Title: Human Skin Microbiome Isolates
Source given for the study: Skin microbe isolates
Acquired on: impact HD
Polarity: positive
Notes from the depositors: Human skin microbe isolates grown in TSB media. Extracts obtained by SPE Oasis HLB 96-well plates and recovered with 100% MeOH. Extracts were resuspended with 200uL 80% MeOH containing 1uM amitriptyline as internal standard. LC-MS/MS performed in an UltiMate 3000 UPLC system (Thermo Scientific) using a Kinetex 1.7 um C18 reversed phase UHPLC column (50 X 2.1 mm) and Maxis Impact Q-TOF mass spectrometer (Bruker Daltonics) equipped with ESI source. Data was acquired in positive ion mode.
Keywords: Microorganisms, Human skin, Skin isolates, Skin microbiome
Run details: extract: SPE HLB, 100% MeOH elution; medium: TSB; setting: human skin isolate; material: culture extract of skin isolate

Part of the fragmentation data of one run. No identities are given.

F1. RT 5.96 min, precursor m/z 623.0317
#mass/charge  I
125.9619  4.4
289.9293  7.6
331.9427  12.6
351.9518  9.8
353.9467  4.8
373.9537  4.8
393.9636  22.3
413.9692  14.1
415.9644  14.6
455.9810  17.3
457.9766  7.3
475.9899  20.4
477.9850  36.6
540.0040  100.0
541.0067  9.1
558.0152  32.0
623.0311  97.3

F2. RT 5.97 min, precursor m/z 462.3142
#mass/charge  I
225.0287  3.6
299.0521  2.7
350.1822  11.0
459.3517  8.3
462.3146  100.0

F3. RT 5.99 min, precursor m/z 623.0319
#mass/charge  I
269.9214  5.0
287.9351  4.6
289.9296  7.0
291.9248  4.0
331.9437  12.5
333.9405  4.6
351.9504  10.7
353.9464  5.2
373.9580  4.3
393.9628  22.0
413.9695  14.3
415.9667  12.7
455.9822  19.7
457.9779  6.7
475.9905  23.0
477.9846  39.8
540.0041  100.0
541.0069  9.6
558.0146  33.2
623.0322  93.5

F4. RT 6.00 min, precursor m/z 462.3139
#mass/charge  I
223.0415  5.1
225.0206  3.9
299.0448  4.1
350.1852  9.0
351.1910  5.9
381.2958  4.2
403.2668  4.4
459.3529  10.9
462.3136  100.0

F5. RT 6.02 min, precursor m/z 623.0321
#mass/charge  I
125.9621  4.9
269.9230  4.7
289.9297  6.1
329.9474  4.3
331.9426  12.3
351.9498  8.2
373.9556  4.2
393.9630  23.5
395.9603  5.0
413.9682  14.9
415.9663  13.8
455.9807  19.9
457.9771  6.3
475.9898  23.4
477.9850  40.2
540.0037  98.8
541.0081  9.3
558.0140  34.5
623.0319  100.0

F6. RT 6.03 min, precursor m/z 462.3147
#mass/charge  I
223.0421  4.8
350.1878  10.9
459.3482  11.3
462.3134  100.0

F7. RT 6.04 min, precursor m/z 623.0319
#mass/charge  I
287.9340  4.1
289.9307  7.6
290.9157  4.4
291.9253  4.0
329.9472  4.4
331.9430  11.9
351.9502  10.2
353.9451  5.6
393.9630  23.6
413.9700  16.0
415.9670  13.3
455.9816  22.2
457.9763  7.3
475.9887  23.1
477.9843  40.1
540.0035  100.0
541.0045  9.6
558.0146  35.1
623.0315  89.0

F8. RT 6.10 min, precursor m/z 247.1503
#mass/charge  I
98.0280  12.6
103.0209  8.4
107.0275  5.2
120.0515  36.4
121.0538  6.4
124.0566  100.0
125.0551  6.4
126.0464  6.8
148.0607  20.3
154.0480  32.3
165.0901  11.5
172.0925  4.8
189.0931  5.4

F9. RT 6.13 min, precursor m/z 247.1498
#mass/charge  I
70.0268  7.2
98.0248  8.8
107.0296  12.8
120.0495  12.1
121.0518  6.1
124.0567  100.0
148.0596  22.1
153.0413  4.8
154.0488  11.1
165.0873  12.9

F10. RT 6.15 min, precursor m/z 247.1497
#mass/charge  I
70.0262  6.2
98.0247  12.1
107.0259  7.2
120.0505  36.2
124.0574  100.0
126.0524  5.1
148.0602  30.3
154.0468  22.7

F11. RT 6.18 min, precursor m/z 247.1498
#mass/charge  I
98.0267  11.7
107.0278  5.8
120.0488  14.0
124.0577  100.0
148.0600  17.1
154.0470  15.3
165.0885  5.6
172.0863  4.7

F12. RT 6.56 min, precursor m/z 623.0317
#mass/charge  I
289.9291  6.7
290.9136  4.5
291.9253  3.9
329.9477  4.3
331.9432  11.9
333.9388  4.5
351.9508  9.6
353.9442  4.4
373.9554  5.2
393.9634  22.5
413.9687  13.8
415.9660  12.1
455.9818  18.8
457.9778  6.7
475.9903  20.8
477.9854  35.2
540.0037  100.0
541.0043  10.4
558.0148  33.0
623.0316  94.7

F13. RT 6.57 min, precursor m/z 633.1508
#mass/charge  I
223.0454  13.9
224.0461  4.2
225.0249  7.7
226.0287  4.0
227.0206  4.0
267.9843  4.5
268.9817  4.2
283.0348  5.2
284.9936  6.4
285.9965  3.8
286.9926  9.9
299.0502  6.2
300.0493  6.9
301.0479  17.1
355.0599  15.9
356.0614  14.3
357.0581  25.6
358.0573  7.8
359.0149  5.3
361.0186  6.5
373.0938  3.9
633.1503  100.0

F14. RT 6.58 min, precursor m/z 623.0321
#mass/charge  I
289.9292  6.7
291.9237  3.8
331.9421  11.5
351.9506  7.1
353.9467  4.9
391.9682  3.9
393.9631  22.5
395.9596  4.7
413.9697  13.8
415.9662  14.3
455.9841  18.6
457.9780  7.5
475.9896  21.0
477.9852  36.7
540.0040  100.0
541.0098  8.8
558.0143  29.4
623.0319  90.3

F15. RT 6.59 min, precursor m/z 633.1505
#mass/charge  I
73.0088  3.3
223.0428  8.2
224.0456  5.0
225.0426  12.8
226.0276  4.5
227.0217  4.7
282.0361  3.5
283.0338  3.8
284.9973  8.8
285.9958  5.8
286.9954  13.0
299.0481  8.0
300.0516  6.3
301.0432  8.5
355.0596  7.5
356.0585  11.1
357.0572  23.4
358.0600  8.4
359.0169  5.3
361.0171  6.0
373.0915  3.2
633.1500  100.0

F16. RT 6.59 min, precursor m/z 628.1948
#mass/charge  I
73.0086  7.6
149.0182  7.4
167.0305  7.9
223.0449  44.7
224.0481  9.9
225.0242  26.0
266.9822  18.5
281.0384  12.5
283.2462  7.9
284.9966  41.9
285.9976  12.6
299.0471  54.2
300.0506  8.3
341.0076  8.1
355.0598  100.0
356.0604  41.7
357.0585  20.7
359.0173  26.1
360.0209  10.8
361.0141  8.5
371.0932  15.1
625.0372  14.0

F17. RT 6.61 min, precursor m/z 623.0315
#mass/charge  I
269.9223  3.9
287.9334  4.0
289.9294  6.5
329.9460  4.4
331.9430  10.0
333.9382  4.4
351.9514  8.4
353.9457  4.2
373.9572  4.4
393.9628  22.6
395.9600  4.5
413.9703  13.8
415.9666  15.1
455.9827  19.8
457.9791  6.1
475.9889  20.9
477.9845  37.6
540.0034  100.0
541.0054  10.6
558.0142  30.4
620.4128  5.2
623.0316  92.6

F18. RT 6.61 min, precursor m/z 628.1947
#mass/charge  I
73.0078  17.7
149.0192  10.1
167.0310  11.6
223.0444  66.1
224.0455  10.9
225.0232  32.2
266.9825  13.0
281.0360  20.3
284.9958  55.0
285.9965  17.2
286.9921  11.0
299.0506  63.7
300.0469  25.6
301.0458  15.6
355.0599  100.0
356.0605  37.3
357.0594  33.8
359.0200  36.5
360.0182  19.8
371.0905  19.6
625.0295  12.5
625.2795  9.9

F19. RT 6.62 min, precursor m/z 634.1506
#mass/charge  I
133.0563  13.3
194.9781  11.0
284.9928  11.5
286.9957  17.6
301.0428  16.7
356.0568  12.5
357.0586  19.5
358.0593  26.1
634.1514  100.0

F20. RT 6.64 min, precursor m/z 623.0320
#mass/charge  I
269.9223  4.9
287.9341  4.1
289.9289  7.4
290.9140  4.4
291.9258  4.1
331.9428  12.9
333.9398  4.6
351.9502  11.0
373.9557  4.2
393.9630  23.7
413.9702  14.9
415.9659  13.7
455.9814  20.8
457.9778  6.1
475.9892  24.2
477.9855  40.5
540.0038  100.0
541.0054  8.7
558.0158  33.5
620.4102  18.1
620.9122  12.1
623.0311  88.7

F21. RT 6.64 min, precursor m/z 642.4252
#mass/charge  I
133.0576  2.8
144.0479  2.9
166.0656  1.1
177.0885  2.6
255.2159  2.4
283.2486  3.5
311.2798  1.4
333.1826  1.4
377.2047  1.1
429.2696  1.0
613.3426  1.1
639.4153  1.1
640.5905  3.6
642.4236  100.0

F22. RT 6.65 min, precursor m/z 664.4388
#mass/charge  I
70.0257  2.2
133.0580  6.4
136.0334  3.3
144.0492  2.7
177.0883  2.2
283.2448  7.7
309.2740  2.8
311.2816  16.7
495.2610  3.5
551.3220  2.6
565.5250  2.3
607.3965  3.2
662.4564  3.4
664.4383  100.0

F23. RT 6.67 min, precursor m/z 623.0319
#mass/charge  I
287.9340  5.0
289.9297  6.7
290.9148  4.4
291.9269  4.5
331.9432  13.9
351.9513  9.1
353.9467  5.5
373.9561  5.3
393.9627  23.1
413.9706  16.3
415.9658  15.5
455.9821  20.8
457.9780  7.1
475.9892  24.3
477.9847  39.8
540.0036  100.0
541.0060  10.1
558.0154  34.5
620.4109  26.3
620.9114  16.9
621.4133  6.0
623.0323  91.1

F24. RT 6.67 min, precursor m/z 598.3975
#mass/charge  I
89.0232  1.2
115.0419  0.8
133.0557  2.9
144.0502  1.3
166.0641  3.8
177.0886  1.7
254.1271  0.9
283.1585  0.9
310.3006  0.9
312.3083  1.3
377.2064  1.2
419.2162  1.3
526.2892  0.8
569.2990  0.7
595.3235  1.3
596.4004  0.8
596.5942  2.7
598.3962  100.0

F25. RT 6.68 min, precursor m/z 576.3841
#mass/charge  I
83.0490  0.9
89.0256  2.3
133.0579  3.3
144.0499  2.9
166.0666  2.0
177.0886  2.2
188.0816  1.0
210.0940  1.4
377.2048  1.4
455.3285  1.0
569.3112  1.5
576.3824  100.0

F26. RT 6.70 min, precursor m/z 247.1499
#mass/charge  I
70.0260  5.8
83.0239  4.5
98.0268  6.3
103.0230  3.1
107.0277  6.6
120.0501  12.8
124.0572  100.0
125.0606  5.9
148.0604  20.3
149.0639  4.9
154.0469  17.5
165.0921  4.0
172.0890  3.4
189.0908  4.1
245.1113  3.5

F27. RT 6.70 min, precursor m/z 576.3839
#mass/charge  I
89.0249  3.9
133.0578  2.7
134.0605  1.3
146.8849  1.7
166.0643  3.3
177.0902  2.6
184.8703  1.1
221.1217  1.0
377.2009  2.1
381.2976  1.0
569.3258  1.7
574.4025  1.0
576.3828  100.0

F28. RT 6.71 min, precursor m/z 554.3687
#mass/charge  I
89.0253  1.5
123.0118  0.9
133.0567  2.0
144.0510  1.1
166.0664  1.7
177.0869  1.5
183.1302  1.9
188.0812  1.3
211.1232  4.4
223.0430  1.9
229.1357  6.8
230.1427  0.8
244.1076  0.9
283.2451  1.1
299.0502  0.8
324.2148  1.3
326.2007  1.9
551.4976  1.1
551.6299  2.4
552.3670  1.1
552.6365  1.2
554.3695  100.0

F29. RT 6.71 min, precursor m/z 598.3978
#mass/charge  I
89.0269  2.4
133.0584  4.1
144.0499  4.9
166.0656  2.7
177.0868  2.9
210.0970  1.9
211.1240  2.2
299.2465  2.1
310.3158  2.3
311.3037  2.7
312.3075  2.6
361.1855  2.2
595.6011  1.8
596.2775  2.4
596.3779  2.4
596.5991  8.4
598.3970  100.0

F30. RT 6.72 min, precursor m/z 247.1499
#mass/charge  I
65.9963  3.2
83.0246  4.3
98.0260  5.2
107.0309  6.5
120.0502  20.6
124.0573  100.0
125.0598  12.1
148.0603  29.6
154.0479  7.6
165.0886  10.3
172.0872  4.7

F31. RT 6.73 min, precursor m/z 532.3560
#mass/charge  I
89.0249  2.1
133.0573  2.2
144.0512  1.2
162.8817  2.3
177.0909  1.4
282.2643  1.4
305.1195  1.2
361.1841  7.9
362.1820  1.2
377.1810  2.0
417.2428  3.2
473.3122  3.7
474.3187  1.6
495.2957  8.7
496.2999  2.7
529.3720  1.5
532.3562  100.0

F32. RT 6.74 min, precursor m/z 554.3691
#mass/charge  I
87.0085  1.8
89.0251  2.9
136.0463  1.9
177.0890  3.1
183.1249  4.3
211.1239  7.8
212.1255  1.9
221.1250  1.8
229.1354  20.8
244.1115  2.1
283.2528  2.5
299.0541  2.4
324.2141  3.1
326.1935  8.9
355.0612  2.3
377.1983  3.1
551.3174  1.8
551.5048  3.8
551.6299  8.8
552.3709  4.0
552.6384  2.1
554.3691  100.0

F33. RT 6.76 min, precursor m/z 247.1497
#mass/charge  I
70.0264  4.3
83.0247  8.3
98.0260  7.8
107.0290  7.5
120.0509  20.4
124.0574  100.0
125.0587  9.1
148.0602  27.9
149.0623  4.7
154.0483  15.5
165.0895  7.5
172.0910  4.0
189.0931  5.0
217.1073  2.9

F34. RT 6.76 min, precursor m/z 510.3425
#mass/charge  I
89.0258  5.3
133.0564  5.2
149.1067  4.5
171.0373  9.6
256.2468  32.7
257.2531  8.7
283.2509  14.1
372.3415  3.8
419.2052  4.5
507.3151  4.3
510.3423  100.0

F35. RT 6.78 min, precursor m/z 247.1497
#mass/charge  I
83.0228  4.6
98.0255  5.4
103.0227  2.3
107.0287  7.6
120.0512  13.0
124.0570  100.0
125.0613  9.3
148.0600  23.0
154.0470  13.3
165.0904  7.0
172.0865  4.1
189.0910  2.5

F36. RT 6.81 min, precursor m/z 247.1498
#mass/charge  I
70.0255  4.9
83.0243  5.6
98.0270  5.5
107.0285  8.3
120.0509  16.5
124.0576  100.0
125.0602  3.7
148.0596  29.2
149.0619  2.3
153.0410  2.2
154.0462  9.1
165.0886  8.9
189.0925  3.0
245.1140  2.2

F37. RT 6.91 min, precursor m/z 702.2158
#mass/charge  I
149.0182  12.8
167.0309  7.9
207.0129  8.4
223.0436  42.3
224.0442  8.4
225.0242  18.7
266.9839  7.7
281.0369  14.7
284.9955  30.5
285.9968  9.8
299.0488  53.5
300.0511  12.2
301.0451  8.9
341.0065  10.8
355.0601  100.0
356.0607  35.8
357.0563  25.7
359.0177  50.5
360.0198  20.1
371.0913  13.1
429.0822  20.9
430.0838  14.1

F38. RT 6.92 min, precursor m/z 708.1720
#mass/charge  I
149.0178  4.1
223.0446  7.3
224.0442  5.6
225.0267  4.7
281.0385  4.1
286.9958  4.3
299.0545  7.6
301.0412  4.3
355.0577  8.5
356.0619  11.2
357.0582  10.6
358.0569  12.2
359.0180  4.4
360.0219  3.2
361.0260  3.2
362.0215  4.7
374.0872  3.4
431.0775  3.7
432.0844  4.5
537.4865  4.8
551.3318  4.7
708.1699  100.0

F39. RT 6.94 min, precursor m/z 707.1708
#mass/charge  I
167.0312  6.6
223.0451  14.1
224.0439  6.0
225.0251  5.1
227.0211  4.6
282.0381  3.9
284.9932  10.0
285.9981  5.1
286.9930  5.9
299.0490  17.2
300.0506  9.9
301.0461  12.5
355.0580  18.6
356.0616  16.7
357.0590  21.3
358.0600  6.4
359.0175  10.7
360.0160  6.7
361.0172  7.2
373.0855  5.2
431.0824  6.4
707.1704  100.0

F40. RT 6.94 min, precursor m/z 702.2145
#mass/charge  I
73.0093  7.8
149.0185  8.5
167.0297  13.5
223.0453  44.2
224.0437  11.6
225.0226  26.0
266.9840  10.3
281.0357  17.9
284.9945  26.9
285.9954  8.7
297.0657  9.0
299.0481  56.8
300.0504  10.0
341.0071  9.8
355.0608  100.0
356.0627  34.5
357.0573  22.8
359.0191  52.8
360.0179  17.1
361.0186  8.1
371.0926  17.1
429.0785  20.3

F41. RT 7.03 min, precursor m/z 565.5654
#mass/charge  I
109.0691  2.3
190.8811  2.6
281.2795  17.0
282.2651  87.3
283.2706  14.1
284.2774  6.5
299.2929  20.3
300.2936  7.0
309.3159  12.2
310.2982  100.0
311.3022  29.6
312.3090  3.9
327.3257  20.4
328.3333  3.4
565.5662  6.6

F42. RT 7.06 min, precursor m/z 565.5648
#mass/charge  I
281.2803  14.4
282.2653  100.0
283.2682  27.7
284.2736  4.8
299.2919  19.0
300.2933  4.6
309.3150  12.0
310.2984  89.6
311.3013  27.1
312.3190  2.5
327.3232  15.0
328.3308  4.0
565.5671  4.3

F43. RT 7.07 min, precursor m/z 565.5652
#mass/charge  I
281.2826  15.8
282.2648  90.4
283.2681  15.2
284.2741  2.8
299.2920  19.8
300.3010  2.0
309.3125  19.0
310.2981  100.0
311.3019  24.9
312.3055  5.8
327.3258  18.1
328.3264  6.3
565.5678  4.5

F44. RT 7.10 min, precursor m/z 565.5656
#mass/charge  I
281.2799  12.4
282.2656  100.0
283.2670  16.1
284.2759  2.4
299.2921  19.7
300.2962  3.6
309.3146  14.3
310.2982  96.0
311.3007  17.1
312.3078  4.2
327.3257  15.6
328.3306  2.7
565.5629  2.6

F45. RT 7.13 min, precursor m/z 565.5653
#mass/charge  I
281.2815  16.7
282.2650  100.0
283.2691  25.2
284.2753  4.1
299.2914  15.2
300.2962  5.0
309.3141  14.7
310.2986  95.2
311.3007  25.7
312.3116  4.5
327.3246  20.5
328.3295  4.9
565.5651  6.3

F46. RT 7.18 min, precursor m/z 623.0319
#mass/charge  I
269.9216  4.1
287.9359  4.2
289.9300  7.4
290.9149  4.7
329.9474  4.2
331.9431  11.5
351.9494  8.6
353.9472  4.2
373.9565  4.3
393.9623  23.6
395.9580  4.7
413.9693  13.2
415.9658  12.6
455.9823  18.9
457.9769  6.2
475.9895  23.8
477.9851  40.7
478.9820  4.1
540.0038  100.0
541.0057  10.7
558.0151  31.0
623.0319  97.7

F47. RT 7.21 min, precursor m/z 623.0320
#mass/charge  I
269.9218  4.2
287.9334  4.5
289.9301  7.1
290.9124  4.8
291.9257  4.6
331.9424  10.8
351.9497  8.7
353.9454  4.3
393.9628  21.4
395.9590  4.2
413.9707  15.4
415.9653  13.2
455.9818  21.7
457.9786  6.2
475.9886  20.1
477.9848  38.7
540.0033  100.0
541.0057  9.9
558.0154  30.8
623.0312  97.6

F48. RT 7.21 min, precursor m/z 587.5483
#mass/charge  I
419.1123  1.4
419.2842  0.8
475.1915  1.5
476.1815  1.0
531.2496  1.0
558.0085  2.9
587.5473  100.0

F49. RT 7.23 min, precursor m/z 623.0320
#mass/charge  I
269.9214  4.8
287.9344  4.5
289.9306  7.1
290.9140  4.2
331.9429  11.9
351.9508  7.5
353.9456  4.7
373.9564  4.2
393.9625  24.6
395.9594  4.3
413.9713  14.1
415.9657  14.1
455.9818  19.5
457.9773  6.2
475.9894  20.4
477.9849  42.0
540.0038  99.9
541.0059  9.2
558.0150  34.0
623.0317  100.0

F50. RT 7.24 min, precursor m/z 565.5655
#mass/charge  I
281.2806  19.4
282.2654  99.3
283.2676  23.2
284.2758  3.2
299.2929  19.4
300.2964  5.8
309.3151  15.5
310.2989  100.0
311.3021  27.5
312.3082  3.3
327.3263  17.5
328.3291  4.4
565.5643  5.5

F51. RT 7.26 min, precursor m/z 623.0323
#mass/charge  I
289.9297  6.9
291.9253  4.5
331.9428  9.3
351.9494  8.9
353.9456  5.1
393.9633  23.9
395.9560  4.8
413.9710  13.7
415.9667  12.4
455.9827  19.1
457.9774  6.1
475.9903  20.4
477.9851  34.7
540.0043  100.0
541.0055  9.8
558.0141  29.7
623.0316  96.8

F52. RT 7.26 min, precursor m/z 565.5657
#mass/charge  I
281.2801  17.5
282.2653  100.0
283.2685  26.8
284.2761  3.5
299.2931  19.6
300.2940  5.7
309.3144  16.9
310.2986  97.6
311.2994  24.7
312.3051  2.9
327.3255  21.8
328.3271  6.0
565.5660  3.4

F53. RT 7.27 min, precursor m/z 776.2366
#mass/charge  I
167.0309  10.4
223.0444  28.1
225.0243  13.3
281.0372  15.1
284.9966  26.2
297.0704  9.2
299.0486  57.9
300.0488  18.1
301.0463  12.4
341.0067  11.1
355.0597  100.0
356.0610  37.2
357.0578  21.7
359.0193  43.6
360.0201  12.6
361.0138  9.1
371.0924  29.1
372.0937  9.6
373.0823  6.7
429.0829  19.6
430.0824  12.1
445.1173  8.0

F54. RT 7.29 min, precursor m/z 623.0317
#mass/charge  I
269.9220  4.9
287.9341  4.4
289.9292  7.9
290.9141  5.4
309.9398  4.5
329.9461  4.5
331.9431  14.9
333.9384  4.3
351.9504  8.7
353.9458  5.6
393.9631  24.0
395.9596  4.8
413.9688  13.8
415.9659  15.0
455.9827  20.8
457.9788  6.5
475.9887  23.1
477.9852  37.4
540.0043  100.0
541.0057  9.4
558.0163  34.7
623.0318  97.4

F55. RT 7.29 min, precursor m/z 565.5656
#mass/charge  I
281.2805  21.3
282.2653  98.3
283.2682  20.6
284.2719  3.0
299.2933  16.9
300.2963  4.1
309.3131  17.0
310.2988  100.0
311.3016  23.5
312.3054  2.1
327.3249  19.0
328.3291  6.0
565.5635  6.3

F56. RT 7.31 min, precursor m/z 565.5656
#mass/charge  I
281.2813  13.6
282.2652  92.3
283.2676  19.5
284.2751  3.4
299.2921  17.8
300.2958  4.0
309.3135  14.9
310.2982  100.0
311.3018  22.8
312.3047  2.2
327.3249  17.8
328.3280  6.1
565.5659  6.2

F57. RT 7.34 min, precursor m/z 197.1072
#mass/charge  I
70.0258  35.6
72.0431  16.1
91.0189  14.7
98.0257  40.0
100.0414  18.3
124.0828  46.5
127.0578  6.0
137.0417  7.0
149.0799  5.7
151.9291  9.0
152.0849  5.3
153.0408  14.1
154.0481  100.0
155.0569  5.3
169.1095  17.3
180.0761  6.7
195.0874  6.5
197.1076  29.9

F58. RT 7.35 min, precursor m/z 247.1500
#mass/charge  I
83.0261  3.5
93.0354  2.5
107.0285  13.0
120.0496  12.5
124.0570  100.0
125.0596  4.8
148.0604  29.8
149.0647  3.1
154.0478  8.9
165.0871  9.9
189.0937  2.3

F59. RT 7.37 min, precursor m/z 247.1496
#mass/charge  I
70.0282  2.2
83.0264  2.7
98.0264  4.4
107.0278  7.5
120.0503  18.4
124.0573  100.0
125.0577  6.6
148.0605  21.7
153.0380  2.0
154.0485  6.5
165.0879  9.2

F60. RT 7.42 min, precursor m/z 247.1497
#mass/charge  I
70.0280  2.2
83.0227  4.0
98.0266  3.7
107.0263  8.2
120.0511  15.6
121.0539  3.0
124.0573  100.0
125.0594  6.0
148.0602  20.8
154.0487  6.6
165.0878  11.1
